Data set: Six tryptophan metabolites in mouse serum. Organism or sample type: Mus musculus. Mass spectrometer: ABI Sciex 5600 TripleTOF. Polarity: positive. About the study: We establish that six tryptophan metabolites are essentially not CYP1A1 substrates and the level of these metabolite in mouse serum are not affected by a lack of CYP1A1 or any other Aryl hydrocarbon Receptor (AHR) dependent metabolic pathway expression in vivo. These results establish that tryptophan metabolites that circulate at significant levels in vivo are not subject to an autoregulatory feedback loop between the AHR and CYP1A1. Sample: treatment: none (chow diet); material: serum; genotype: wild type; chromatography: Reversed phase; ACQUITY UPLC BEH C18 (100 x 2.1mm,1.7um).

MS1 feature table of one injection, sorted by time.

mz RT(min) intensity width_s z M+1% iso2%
289.1406 5.14 7.1e2 21 - - -
612.3365 5.14 3.7e2 16 - - -
114.0911 5.18 7.4e2 13 - - -
347.0391 5.18 4.3e2 21 - - -
457.2652 5.18 4.0e2 10 - - -
139.0753 5.18 3.0e2 23 - - -
210.9244 5.18 1.4e2 23 - - -
186.9576 5.18 1.4e2 36 - - -
157.0851 5.18 8.7e1 16 - - -
183.1013 5.22 1.4e3 8 - - -
119.0851 5.22 3.1e2 10 - - -
656.3629 5.22 2.4e2 13 - - -
638.3530 5.22 2.2e2 18 - - -
155.1058 5.22 2.1e2 16 - - -
185.1165 5.22 2.0e2 18 - - -
332.0954 5.22 2.0e2 39 - - -
359.2056 5.22 1.9e2 8 - - -
113.1068 5.22 1.6e2 34 - - -
131.9294 5.22 1.4e2 34 - - -
128.9506 5.22 1.2e2 62 - - -
253.1797 5.22 9.9e1 23 - - -
98.9607 5.22 8.7e1 21 - - -
109.1008 5.22 7.8e1 18 - - -
333.1521 5.27 8.2e2 8 - - -
515.2843 5.27 3.7e2 36 - - -
182.9618 5.27 1.0e2 21 - - -
343.1472 5.31 1.1e3 8 - - -
445.1180 5.31 3.8e2 41 1 28 -
265.1053 5.31 3.6e2 23 - - -
293.1508 5.31 1.6e2 16 - - -
91.0541 5.35 4.3e2 16 - - -
215.1247 5.35 3.4e2 13 - - -
190.9333 5.35 1.9e2 34 - - -
529.0987 5.35 1.0e2 16 - - -
283.1154 5.40 2.1e3 23 - - -
563.2327 5.40 1.9e3 10 2 56 -
243.1231 5.40 1.3e3 10 - - -
507.1186 5.40 8.5e2 18 1 30 -
413.2683 5.40 4.1e2 13 - - -
159.9626 5.40 1.2e2 36 - - -
